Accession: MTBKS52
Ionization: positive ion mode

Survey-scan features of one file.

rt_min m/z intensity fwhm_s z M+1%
2.93 116.067 9.1e0 5 - -
2.93 145.945 8.1e0 6 - -
2.94 475.179 5.4e1 3 - -
2.94 243.128 3.0e1 4 - -
2.94 143.964 6.1e0 7 - -
2.95 158.003 3.0e1 7 - -
2.95 320.134 1.1e1 3 - -
2.95 116.977 6.6e0 8 - -
2.96 102.089 1.3e1 6 - -
2.97 186.952 2.2e1 5 - -
2.97 229.159 1.6e1 6 - -
2.99 111.021 2.7e1 10 - -
3.02 132.102 7.1e0 3 - -
3.02 169.983 6.2e0 4 - -
3.04 236.943 7.1e0 5 - -
3.04 110.019 7.1e0 4 - -
3.05 141.958 4.5e1 10 1 12
3.05 156.965 7.6e0 5 - -
3.08 130.011 1.5e1 6 - -
3.08 182.974 1.1e1 4 - -
3.09 231.169 4.5e1 2 - -
3.10 158.002 2.9e1 7 - -
3.10 154.996 1.6e1 3 - -
3.11 757.171 3.3e1 3 - -
3.11 186.956 2.8e1 5 - -
3.11 115.963 9.1e0 6 - -
3.12 112.014 1.0e1 6 - -
3.12 116.073 7.1e0 3 - -
3.13 100.506 6.4e0 5 - -
3.15 145.927 1.4e1 7 - -
3.15 389.212 7.1e0 5 - -
3.15 149.954 6.1e0 3 - -
3.16 169.977 1.2e1 11 - -
3.16 117.936 1.1e1 8 - -
3.16 171.147 6.1e0 5 - -
3.17 102.014 1.5e1 4 - -
3.17 112.959 1.2e1 3 - -
3.19 130.966 4.2e1 6 - -
3.20 158.007 2.6e1 7 - -
3.20 159.085 8.1e0 4 - -
3.20 159.957 6.1e0 5 - -
3.21 130.007 1.1e1 3 - -
3.23 593.194 3.0e1 2 - -
3.23 594.183 1.1e1 3 - -
3.24 307.166 4.9e1 4 - -
3.24 102.094 1.2e1 4 - -
3.24 115.968 1.2e1 4 - -
3.26 599.157 9.1e0 3 - -
3.27 186.961 2.7e1 9 - -
3.27 727.192 1.8e1 3 - -
3.31 338.082 2.3e1 3 - -
3.31 222.119 1.4e1 5 - -
3.33 171.065 1.0e1 3 - -
3.33 171.988 9.1e0 7 - -
3.34 249.054 7.1e0 6 - -
3.35 596.317 8.8e0 3 - -
3.35 159.957 7.1e0 3 - -
3.37 186.954 2.7e1 5 - -
3.37 112.016 1.1e1 2 - -
3.37 143.965 9.1e0 5 - -
3.37 100.508 9.1e0 6 - -
3.39 599.158 3.2e1 5 - -
3.39 110.019 9.1e0 17 - -
3.39 743.170 8.1e0 3 - -
3.39 157.032 7.1e0 2 - -
3.44 102.012 1.6e1 3 - -
3.47 139.992 6.1e0 6 - -
3.48 693.082 1.6e1 3 - -
3.50 262.109 1.4e1 2 - -
3.53 130.007 1.2e1 7 - -
3.56 100.507 6.1e0 6 - -
3.57 158.004 3.1e1 13 - -
3.57 117.093 2.0e1 2 - -
3.57 139.026 7.1e0 4 - -
3.59 159.964 9.1e0 3 - -
3.59 169.972 9.1e0 5 - -
3.61 693.074 5.7e1 4 - -
3.61 154.998 1.2e1 4 - -
3.61 318.030 1.2e1 4 - -
3.62 634.059 3.6e1 3 - -
3.62 1214.206 2.8e1 3 - -
3.62 681.069 2.0e1 4 - -
3.63 579.126 5.3e1 4 - -
3.64 438.191 5.7e1 5 - -
3.66 158.000 3.0e1 6 - -
3.66 110.015 1.1e1 4 - -
3.67 115.963 8.7e0 7 - -
3.67 457.092 6.1e0 5 - -
3.68 449.105 4.8e1 5 - -
3.68 128.952 3.9e1 11 - -
3.69 382.241 8.1e0 2 - -
3.70 102.088 1.0e1 5 - -
3.73 130.967 5.1e1 43 - -
3.73 743.188 3.5e1 6 - -
3.75 158.005 3.2e1 5 - -
3.76 145.925 1.1e1 4 - -
3.77 186.957 3.3e1 6 - -
3.77 115.967 1.2e1 4 - -
3.77 169.974 9.1e0 9 - -
3.77 727.140 6.1e0 6 - -
3.77 111.521 6.1e0 6 - -
3.78 130.006 1.4e1 4 - -
3.78 110.019 1.4e1 6 - -
3.80 635.063 5.3e1 7 1 32
3.80 1795.354 3.3e1 3 - -
3.80 724.054 2.1e1 4 1 38
3.80 634.555 1.9e1 4 - -
3.80 111.985 1.5e1 6 - -
3.81 680.062 4.7e1 7 - -
3.81 675.074 2.4e1 6 1 62
3.81 1797.328 2.1e1 3 - -
3.81 1218.196 2.0e1 3 - -
3.81 610.110 1.8e1 3 - -
3.81 358.562 1.0e1 3 - -
3.81 603.120 5.3e1 6 - -
3.81 581.358 2.0e1 3 - -
3.81 619.093 1.8e1 3 - -
3.81 1773.429 1.4e1 4 - -
3.81 1184.262 1.4e1 3 - -
3.81 651.126 1.3e1 4 - -
3.81 629.118 1.3e1 4 - -
3.82 608.604 4.3e1 5 - -
3.82 338.544 3.4e1 5 - -
3.82 635.568 8.1e0 3 - -
3.85 128.954 3.6e1 5 - -
3.85 727.188 3.3e1 2 - -
3.85 100.506 9.1e0 3 - -
3.87 608.102 5.4e1 4 - -
3.87 1162.296 5.4e1 3 - -
3.87 564.130 3.6e1 3 - -
3.87 123.119 7.1e0 3 - -
3.88 115.971 1.1e1 5 - -
3.89 130.011 1.1e1 3 - -
3.89 549.141 8.1e0 5 - -
3.90 564.778 2.1e1 3 - -
3.90 111.023 2.0e1 4 - -
3.91 112.965 8.5e0 6 - -
3.91 145.925 7.1e0 5 - -
3.92 209.153 5.5e1 3 - -
3.92 169.056 1.3e1 2 - -
3.93 1277.220 1.9e1 3 - -
3.93 115.963 1.1e1 7 - -
3.95 667.075 3.5e1 3 - -
3.95 639.114 6.1e0 3 - -
3.96 627.153 4.1e1 6 1 37
3.97 757.217 4.6e1 3 - -
3.97 158.000 3.0e1 8 - -
3.99 422.164 4.9e1 5 - -
3.99 186.955 3.0e1 5 - -
3.99 111.019 2.7e1 12 - -
4.00 583.175 9.1e0 5 - -
4.01 582.150 3.9e1 3 - -
4.01 112.019 1.0e1 10 - -
4.01 114.974 9.3e0 3 - -
4.02 130.007 1.6e1 8 - -
4.02 102.013 1.4e1 3 - -
4.03 209.155 4.7e1 3 - -
4.03 111.981 1.5e1 8 - -
4.03 338.056 1.3e1 3 - -
4.03 409.186 1.0e1 2 - -
4.03 130.965 3.9e1 4 - -
4.04 141.960 4.7e1 22 - -
4.04 653.310 3.6e1 4 - -
4.04 172.000 7.1e0 6 - -
4.05 416.224 1.4e1 4 - -
4.07 665.073 5.4e1 2 - -
4.07 591.599 5.1e1 3 - -
4.07 1131.306 3.9e1 2 - -
4.07 595.149 3.2e1 4 - -
4.08 603.098 3.2e1 2 - -
4.08 1746.346 3.1e1 2 - -
4.08 310.039 2.4e1 4 - -
4.08 753.129 9.1e0 5 - -
4.09 100.506 9.1e0 9 - -
4.10 787.222 5.3e1 3 - -
4.10 727.202 4.7e1 4 - -
4.10 733.050 3.0e1 2 - -
4.11 612.154 4.0e1 6 - -
4.11 1069.103 3.8e1 3 - -
4.11 481.976 2.4e1 3 - -
4.12 840.069 2.6e1 2 - -
4.15 110.017 1.4e1 12 - -
4.15 902.136 1.0e1 3 - -
4.16 111.016 2.8e1 8 - -
4.16 158.002 2.0e1 5 - -
4.16 776.073 6.1e0 5 - -
4.17 618.060 5.4e1 4 - -
4.17 569.571 1.3e1 5 - -
4.18 664.060 3.7e1 3 - -
4.18 310.032 2.2e1 4 - -
4.18 1184.202 1.8e1 3 - -
4.19 659.082 1.4e1 4 - -
4.19 330.547 1.9e1 6 - -
4.20 112.017 1.4e1 5 - -
4.22 548.125 1.1e1 4 - -
4.23 757.213 1.8e1 6 - -
4.23 581.135 1.5e1 4 - -
4.23 102.016 1.2e1 4 - -
4.24 177.053 1.7e1 3 - -
4.25 130.967 4.6e1 16 - -
4.25 130.009 1.3e1 8 - -
4.25 593.148 1.7e1 5 - -
4.25 145.934 9.1e0 3 - -
4.26 611.158 3.9e1 6 - -
4.26 115.970 1.0e1 5 - -
4.27 100.508 8.1e0 7 - -
4.29 633.110 3.7e1 4 - -
4.29 757.199 2.3e1 6 - -
4.29 595.842 1.7e1 4 - -
4.30 533.170 1.6e1 3 - -
4.30 317.065 9.1e0 5 - -
4.30 156.969 8.7e0 5 - -
4.31 594.417 6.1e0 4 - -
4.32 186.956 2.9e1 26 - -
4.34 110.019 1.8e1 7 - -
4.35 130.004 1.8e1 3 - -
4.36 102.091 1.2e1 8 - -
4.36 171.992 1.0e1 8 - -
4.37 239.130 1.8e1 3 - -
4.38 128.955 4.1e1 6 - -
4.39 759.889 1.9e1 3 - -
4.40 110.014 1.2e1 5 - -
4.41 756.187 3.9e1 2 - -
4.41 773.178 1.2e1 2 - -
4.41 809.152 2.0e1 4 - -
4.41 339.062 1.2e1 3 - -
4.42 1464.283 3.8e1 2 - -
4.42 771.209 2.7e1 4 - -
4.42 842.132 2.3e1 3 - -
4.42 791.179 2.2e1 5 - -
4.42 843.098 1.7e1 4 - -
4.42 421.069 1.6e1 4 - -
4.43 1411.357 4.8e1 2 - -
4.43 802.185 3.2e1 4 - -
4.43 680.101 2.5e1 4 - -
4.44 647.145 5.3e1 5 - -
4.44 177.056 2.0e1 5 - -
4.44 630.196 1.2e1 3 - -
4.45 1303.264 4.9e1 4 1 65
4.45 657.162 1.0e1 5 - -
4.45 110.018 8.1e0 4 - -
4.46 114.970 1.1e1 6 - -
4.46 433.119 1.0e1 3 - -
4.46 169.981 1.1e1 8 - -
4.47 182.981 1.8e1 4 - -
4.47 154.994 1.2e1 5 - -
4.48 130.007 1.3e1 12 - -
4.50 612.149 1.4e1 5 - -
4.50 111.520 9.1e0 5 - -
4.51 771.203 3.4e1 2 - -
4.51 102.011 1.4e1 7 - -
4.51 484.238 1.3e1 3 - -
4.52 128.952 4.6e1 13 - -
4.52 111.019 3.9e1 8 - -
4.52 116.978 8.1e0 3 - -
4.52 801.210 4.5e1 3 - -
4.52 158.008 2.3e1 4 - -
4.53 565.143 3.4e1 6 - -
4.53 139.023 7.1e0 6 - -
4.55 654.114 2.7e1 3 - -
4.55 102.091 1.3e1 7 - -
4.56 114.970 1.0e1 4 - -
4.57 159.965 9.1e0 6 - -
4.58 758.178 2.8e1 4 - -
4.58 112.958 1.4e1 12 - -
4.59 156.965 1.1e1 3 - -
4.59 117.932 1.0e1 5 - -
4.59 100.511 8.1e0 7 - -
4.61 115.966 1.4e1 12 - -
4.63 114.972 1.4e1 13 - -
4.63 107.070 6.1e0 4 - -
4.63 141.959 4.6e1 29 - -
4.65 193.085 1.6e1 4 - -
4.66 670.164 5.0e1 4 - -
4.66 543.191 3.0e1 2 - -
4.66 521.196 2.6e1 3 - -
4.66 592.123 7.1e0 4 - -
4.67 594.141 3.4e1 3 - -
4.68 111.017 3.0e1 10 - -
4.68 678.124 6.1e0 3 - -
4.68 788.209 3.8e1 4 - -
4.69 788.196 3.2e1 4 - -
4.70 577.147 4.2e1 9 - -
4.70 158.002 2.5e1 12 - -
4.71 171.992 1.2e1 4 - -
4.73 143.961 9.8e0 7 - -
4.74 544.044 2.7e1 3 - -
4.74 596.167 1.4e1 4 - -
4.76 112.016 1.6e1 5 - -
4.76 156.966 7.1e0 3 - -
4.77 159.964 9.1e0 9 - -
4.79 126.962 6.1e0 5 - -
4.80 128.951 4.1e1 8 - -
4.81 595.156 3.7e1 5 - -
4.82 186.959 3.6e1 7 - -
4.82 207.066 1.0e1 5 - -
4.85 678.082 3.7e1 5 - -
4.85 679.085 3.5e1 2 - -
4.85 375.006 2.5e1 2 - -
4.85 182.976 1.0e1 3 - -
4.86 815.197 2.8e1 3 1 54
4.87 772.863 2.7e1 5 - -
4.87 795.118 2.6e1 2 - -
4.87 828.168 2.1e1 3 - -
4.87 813.668 1.5e1 4 - -
4.88 794.145 4.2e1 4 - -
4.88 1541.420 1.9e1 4 - -
4.88 1596.329 1.8e1 3 - -
4.89 648.071 3.6e1 3 - -
4.89 413.061 3.2e1 4 - -
4.89 809.149 2.4e1 4 - -
4.89 414.058 2.2e1 3 - -
4.89 827.153 1.9e1 4 - -
4.89 824.618 1.7e1 4 - -
4.89 415.054 9.1e0 4 - -
4.89 444.092 7.1e0 5 - -
4.90 774.743 3.0e1 4 - -
4.90 413.571 1.3e1 3 - -
4.90 114.971 1.1e1 3 - -
4.92 509.126 3.4e1 3 - -
4.92 110.018 1.5e1 8 - -
4.93 656.179 5.4e1 3 - -
4.93 115.965 1.5e1 6 - -
4.94 158.002 3.0e1 10 - -
4.94 102.009 1.1e1 2 - -
4.95 116.974 7.1e0 2 - -
4.96 567.170 2.6e1 3 - -
4.96 159.957 8.1e0 8 - -
4.96 207.064 5.3e1 4 - -
4.98 182.191 5.4e1 6 - -
4.99 186.956 3.6e1 8 - -
4.99 171.996 8.1e0 3 - -
5.00 100.509 8.1e0 10 - -
5.01 624.270 1.2e1 6 - -
5.02 577.157 4.6e1 4 - -
5.02 595.164 3.7e1 7 - -
5.02 594.266 3.4e1 6 - -
5.02 111.519 6.1e0 7 - -
5.03 569.310 3.1e1 3 2 52
5.03 102.096 1.2e1 10 - -
5.04 565.143 3.1e1 4 - -
5.04 738.105 2.4e1 3 - -
5.04 110.018 1.8e1 2 - -
5.05 493.132 2.1e1 3 - -
5.05 112.961 1.3e1 5 - -
5.06 655.174 2.0e1 2 - -
5.06 159.967 9.1e0 4 - -
5.07 130.008 1.4e1 3 - -
5.07 154.992 1.3e1 5 - -
5.08 100.510 1.2e1 4 - -
5.09 130.968 5.4e1 45 - -
5.09 158.000 2.7e1 8 - -
5.09 236.943 6.1e0 3 - -
5.10 347.071 3.2e1 2 - -
5.11 141.960 4.8e1 23 - -
5.11 331.078 9.1e0 4 - -
5.12 115.967 1.4e1 5 - -
5.14 569.181 5.1e1 3 - -
5.14 533.147 1.0e1 5 - -
5.15 317.032 4.5e1 5 - -
5.16 112.014 2.4e1 11 - -
5.16 789.195 1.9e1 4 - -
5.16 114.973 9.1e0 5 - -
5.16 117.929 6.1e0 4 - -
5.17 145.931 1.5e1 5 - -
5.17 757.171 9.1e0 3 - -
5.17 126.960 7.3e0 5 - -
5.18 655.167 1.4e1 6 - -
5.18 102.012 1.4e1 5 - -
5.18 143.956 1.2e1 3 - -
5.18 241.881 7.1e0 3 - -
5.19 639.195 1.7e1 3 - -
5.19 127.969 6.3e0 8 - -
5.22 158.004 3.1e1 10 - -
5.23 143.040 8.6e0 4 - -
5.23 115.963 1.3e1 17 - -
5.24 105.035 1.7e1 3 - -
5.24 171.990 9.1e0 6 - -
5.25 186.957 4.1e1 12 - -
5.25 785.190 1.9e1 5 - -
5.25 154.999 1.7e1 9 - -
5.25 114.970 8.3e0 5 - -
5.26 130.011 1.1e1 4 - -
5.26 773.224 8.1e0 4 - -
5.27 139.989 9.2e0 4 - -
5.28 130.970 4.4e1 4 - -
5.29 830.174 2.4e1 3 - -
5.29 1038.639 9.1e0 3 - -
5.30 1531.292 5.6e1 3 - -
5.30 525.124 3.8e1 4 - -
5.30 522.238 2.0e1 4 - -
5.30 983.259 1.4e1 3 - -
5.30 1070.166 8.4e0 4 - -
5.31 589.089 2.9e1 4 - -
5.31 590.077 2.1e1 4 - -
5.31 631.111 1.7e1 5 - -
5.31 143.959 8.1e0 6 - -
5.32 830.191 2.8e1 4 - -
5.32 496.934 1.2e1 5 - -
5.32 426.014 8.1e0 3 - -
